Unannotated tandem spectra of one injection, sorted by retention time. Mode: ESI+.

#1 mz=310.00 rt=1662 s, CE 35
|Ion m/z|height [%]|
|---:|---:|
|309.63|100|
|301.35|1|
|297.68|1|
|292.93|1|
|291.75|1|
|289.29|1|
|281.83|1|
|268.79|1|
|263.87|1|
|251.80|1|
|249.95|1|

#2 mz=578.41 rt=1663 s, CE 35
|Ion m/z|height [%]|
|---:|---:|
|578.19|100|

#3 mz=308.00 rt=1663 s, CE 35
|Ion m/z|height [%]|
|---:|---:|
|290.77|59|
|289.79|100|
|288.89|19|
|285.11|8|
|281.86|9|
|266.77|4|
|262.80|14|
|261.76|6|
|259.96|3|
|248.91|9|
|247.82|4|
|180.90|5|
|136.83|4|

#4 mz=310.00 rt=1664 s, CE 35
|Ion m/z|height [%]|
|---:|---:|
|309.65|100|
|306.99|1|
|292.76|1|
|291.86|1|
|290.82|1|
|281.78|1|
|274.71|1|
|264.96|1|
|263.77|1|
|252.06|1|
|250.88|1|
|210.89|1|
|173.90|1|
|137.82|1|

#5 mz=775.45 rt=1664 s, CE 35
|Ion m/z|height [%]|
|---:|---:|
|756.65|12|
|612.66|100|
|611.73|7|
|594.56|24|
|576.62|13|
|450.73|65|
|432.92|15|
|414.86|6|

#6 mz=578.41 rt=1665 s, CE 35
|Ion m/z|height [%]|
|---:|---:|
|578.15|100|

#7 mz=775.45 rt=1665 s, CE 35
|Ion m/z|height [%]|
|---:|---:|
|756.63|12|
|612.67|100|
|612.01|28|
|594.76|22|
|594.13|7|
|576.62|13|
|450.75|76|
|432.82|19|
|414.89|10|

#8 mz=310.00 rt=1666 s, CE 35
|Ion m/z|height [%]|
|---:|---:|
|309.63|100|
|298.75|1|
|292.77|1|
|291.80|1|
|289.25|1|
|281.77|1|
|273.92|1|
|268.75|1|
|264.83|1|
|263.77|1|
|256.73|1|
|251.80|1|
|247.89|1|
|225.83|1|

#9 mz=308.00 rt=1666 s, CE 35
|Ion m/z|height [%]|
|---:|---:|
|307.67|100|

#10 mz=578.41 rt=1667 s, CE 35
|Ion m/z|height [%]|
|---:|---:|
|578.17|100|
|561.15|1|

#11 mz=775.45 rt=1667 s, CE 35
|Ion m/z|height [%]|
|---:|---:|
|756.77|12|
|612.69|100|
|611.98|21|
|594.63|22|
|576.60|10|
|450.83|69|
|450.10|5|
|432.90|17|
|414.97|10|

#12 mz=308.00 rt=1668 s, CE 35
|Ion m/z|height [%]|
|---:|---:|
|307.63|100|
|290.75|1|
|289.88|1|
|287.75|1|
|272.93|1|
|272.06|1|
|271.26|1|
|268.75|1|
|261.96|1|
|248.84|1|
|231.18|1|
|168.85|1|

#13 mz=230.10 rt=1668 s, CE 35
|Ion m/z|height [%]|
|---:|---:|
|211.64|100|
|193.89|8|

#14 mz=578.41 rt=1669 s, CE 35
|Ion m/z|height [%]|
|---:|---:|
|578.19|100|

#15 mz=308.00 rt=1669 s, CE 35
|Ion m/z|height [%]|
|---:|---:|
|307.63|100|
|299.37|1|
|290.75|1|
|289.71|1|
|279.84|1|
|262.84|1|
|254.10|1|
|249.91|1|
|248.92|1|
|244.86|1|
|222.87|1|
|168.86|1|

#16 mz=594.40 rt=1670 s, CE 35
|Ion m/z|height [%]|
|---:|---:|
|594.12|100|
|577.14|4|
|576.13|8|
|518.81|1|
|434.85|2|
|414.14|1|
|272.96|1|
|254.82|1|

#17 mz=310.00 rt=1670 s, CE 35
|Ion m/z|height [%]|
|---:|---:|
|309.68|100|

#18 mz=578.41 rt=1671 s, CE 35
|Ion m/z|height [%]|
|---:|---:|
|578.13|100|

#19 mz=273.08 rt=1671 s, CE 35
|Ion m/z|height [%]|
|---:|---:|
|272.74|100|

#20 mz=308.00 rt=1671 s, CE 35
|Ion m/z|height [%]|
|---:|---:|
|307.64|100|
|299.01|1|
|290.72|1|
|289.78|1|
|288.83|1|
|286.03|1|
|280.88|1|
|272.75|1|
|262.03|1|
|254.80|1|
|186.90|1|
|144.88|1|
|104.99|1|
|90.09|1|

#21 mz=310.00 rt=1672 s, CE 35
|Ion m/z|height [%]|
|---:|---:|
|309.61|100|
|300.97|1|
|292.69|1|
|291.82|1|
|286.36|1|
|281.78|1|
|273.81|1|
|267.73|1|
|264.90|1|
|251.90|1|
|249.74|1|
|209.84|1|
|150.97|1|
|128.84|1|

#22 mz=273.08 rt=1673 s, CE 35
|Ion m/z|height [%]|
|---:|---:|
|272.76|100|

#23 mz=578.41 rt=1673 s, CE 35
|Ion m/z|height [%]|
|---:|---:|
|578.20|100|

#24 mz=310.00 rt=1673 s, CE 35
|Ion m/z|height [%]|
|---:|---:|
|309.66|100|
|294.79|1|
|292.87|1|
|289.95|1|
|283.07|1|
|281.82|1|
|274.92|1|
|273.93|1|
|255.89|1|
|242.97|1|
|241.79|1|
|199.78|1|
|163.01|1|
|136.85|1|

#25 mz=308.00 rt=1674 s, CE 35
|Ion m/z|height [%]|
|---:|---:|
|307.64|100|
|298.97|1|
|289.73|1|
|271.87|1|
|261.92|1|
|259.86|1|
|250.07|1|
|248.86|1|
|247.87|1|
|239.75|1|
|231.06|1|
|177.87|1|
|168.93|1|
|118.94|1|

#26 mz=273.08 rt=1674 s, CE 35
|Ion m/z|height [%]|
|---:|---:|
|272.73|100|

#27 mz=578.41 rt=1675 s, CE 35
|Ion m/z|height [%]|
|---:|---:|
|578.14|100|

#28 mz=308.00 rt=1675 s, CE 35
|Ion m/z|height [%]|
|---:|---:|
|307.68|100|

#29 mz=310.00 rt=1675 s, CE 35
|Ion m/z|height [%]|
|---:|---:|
|309.68|100|

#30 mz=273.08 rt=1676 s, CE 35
|Ion m/z|height [%]|
|---:|---:|
|272.71|100|

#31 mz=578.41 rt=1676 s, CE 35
|Ion m/z|height [%]|
|---:|---:|
|578.15|100|

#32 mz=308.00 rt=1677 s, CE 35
|Ion m/z|height [%]|
|---:|---:|
|307.61|100|
|298.72|1|
|290.90|1|
|289.77|1|
|287.98|1|
|280.78|1|
|266.80|1|
|265.71|1|
|262.74|1|
|249.86|1|
|213.86|1|

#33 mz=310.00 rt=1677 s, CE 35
|Ion m/z|height [%]|
|---:|---:|
|309.62|100|
|292.97|1|
|291.94|1|
|281.71|1|
|275.75|1|
|273.72|1|
|264.93|1|
|251.74|1|
|250.14|1|
|233.88|1|
|211.86|1|
|204.04|1|

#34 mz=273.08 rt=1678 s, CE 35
|Ion m/z|height [%]|
|---:|---:|
|272.80|100|

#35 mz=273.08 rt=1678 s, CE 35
|Ion m/z|height [%]|
|---:|---:|
|256.83|100|
|255.74|66|
|252.94|10|
|238.64|10|
|237.79|15|
|232.85|5|
|232.11|6|
|225.80|20|
|209.93|4|
|205.71|6|
|203.82|10|
|144.59|5|
|126.86|10|
|121.76|4|

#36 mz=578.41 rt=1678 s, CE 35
|Ion m/z|height [%]|
|---:|---:|
|578.16|100|

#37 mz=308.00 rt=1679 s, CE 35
|Ion m/z|height [%]|
|---:|---:|
|307.62|100|
|290.82|1|
|289.83|1|
|286.78|1|
|280.83|1|
|279.80|1|
|272.79|1|
|272.02|1|
|266.94|1|
|265.75|1|
|247.80|1|
|204.02|1|
|191.84|1|
|124.96|1|

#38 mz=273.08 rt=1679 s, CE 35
|Ion m/z|height [%]|
|---:|---:|
|272.79|100|

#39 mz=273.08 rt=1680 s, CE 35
|Ion m/z|height [%]|
|---:|---:|
|264.87|4|
|256.69|100|
|255.79|47|
|239.79|8|
|237.70|12|
|229.84|5|
|225.87|5|
|154.84|8|

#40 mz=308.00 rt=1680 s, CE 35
|Ion m/z|height [%]|
|---:|---:|
|307.64|100|
|290.79|1|
|289.70|1|
|284.15|1|
|279.79|1|
|266.71|1|
|261.72|1|
|259.96|1|
|255.06|1|
|248.07|1|
|227.26|1|
|218.87|1|
|203.81|1|
|193.99|1|

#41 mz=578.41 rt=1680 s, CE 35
|Ion m/z|height [%]|
|---:|---:|
|578.21|100|

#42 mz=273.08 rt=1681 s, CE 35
|Ion m/z|height [%]|
|---:|---:|
|272.76|100|

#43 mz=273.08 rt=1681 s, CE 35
|Ion m/z|height [%]|
|---:|---:|
|256.90|100|
|255.70|75|
|253.28|31|
|237.80|29|
|227.47|26|
|225.72|5|
|211.00|13|
|196.65|19|

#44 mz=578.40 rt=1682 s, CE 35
|Ion m/z|height [%]|
|---:|---:|
|578.18|100|
|561.01|1|

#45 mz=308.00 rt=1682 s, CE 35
|Ion m/z|height [%]|
|---:|---:|
|307.69|100|

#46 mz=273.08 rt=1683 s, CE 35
|Ion m/z|height [%]|
|---:|---:|
|272.76|100|

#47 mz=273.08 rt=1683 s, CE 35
|Ion m/z|height [%]|
|---:|---:|
|256.95|74|
|255.66|100|
|238.73|10|
|237.83|31|
|237.05|11|
|228.14|28|
|225.53|9|
|211.02|11|
|201.77|17|
|138.84|8|
|98.70|12|
|87.71|5|

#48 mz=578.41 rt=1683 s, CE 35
|Ion m/z|height [%]|
|---:|---:|
|578.12|100|

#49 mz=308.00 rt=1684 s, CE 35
|Ion m/z|height [%]|
|---:|---:|
|290.78|50|
|289.69|100|
|287.76|4|
|279.69|30|
|275.79|3|
|272.27|14|
|259.92|4|
|257.75|7|
|250.19|4|
|240.24|4|
|235.22|7|
|232.78|5|
|182.81|6|
|179.88|4|

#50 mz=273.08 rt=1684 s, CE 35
|Ion m/z|height [%]|
|---:|---:|
|272.71|100|

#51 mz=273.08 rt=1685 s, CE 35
|Ion m/z|height [%]|
|---:|---:|
|256.84|93|
|256.06|41|
|238.91|76|
|238.02|41|
|225.79|100|

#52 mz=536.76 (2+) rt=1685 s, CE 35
|Ion m/z|height [%]|
|---:|---:|
|1036.26|6|
|1035.27|12|
|1034.24|12|
|1017.33|1|
|1016.28|1|
|540.25|1|
|539.22|1|
|538.26|1|
|537.10|31|
|536.48|100|
|520.91|1|
|518.63|1|
|490.65|1|

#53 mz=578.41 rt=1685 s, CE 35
|Ion m/z|height [%]|
|---:|---:|
|578.15|100|
|561.16|1|
|559.94|1|

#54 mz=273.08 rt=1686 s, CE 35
|Ion m/z|height [%]|
|---:|---:|
|272.77|100|

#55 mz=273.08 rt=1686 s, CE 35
|Ion m/z|height [%]|
|---:|---:|
|256.74|100|
|255.75|35|
|238.74|9|
|237.86|12|
|198.93|10|
|195.67|3|
|185.68|9|
|83.85|5|

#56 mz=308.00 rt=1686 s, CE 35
|Ion m/z|height [%]|
|---:|---:|
|307.67|100|

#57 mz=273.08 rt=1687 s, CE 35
|Ion m/z|height [%]|
|---:|---:|
|257.81|19|
|256.88|100|
|238.91|21|
|232.55|17|
|230.97|20|
|229.87|7|
|227.04|15|
|216.83|12|
|215.42|7|
|200.66|15|
|178.53|16|
|160.78|22|
|108.71|11|

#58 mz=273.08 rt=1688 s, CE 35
|Ion m/z|height [%]|
|---:|---:|
|272.75|100|

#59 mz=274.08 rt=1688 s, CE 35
|Ion m/z|height [%]|
|---:|---:|
|256.82|100|

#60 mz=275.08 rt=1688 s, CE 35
|Ion m/z|height [%]|
|---:|---:|
|274.80|100|

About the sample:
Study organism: Solanum lycopersicum
Instrument: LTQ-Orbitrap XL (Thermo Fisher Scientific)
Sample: tissue: fruit; cultivar: Micro-Tom; organism: Solanum lycopersicum; ecotype: Micro-Tom; dev stage: stage 1 fruit
Data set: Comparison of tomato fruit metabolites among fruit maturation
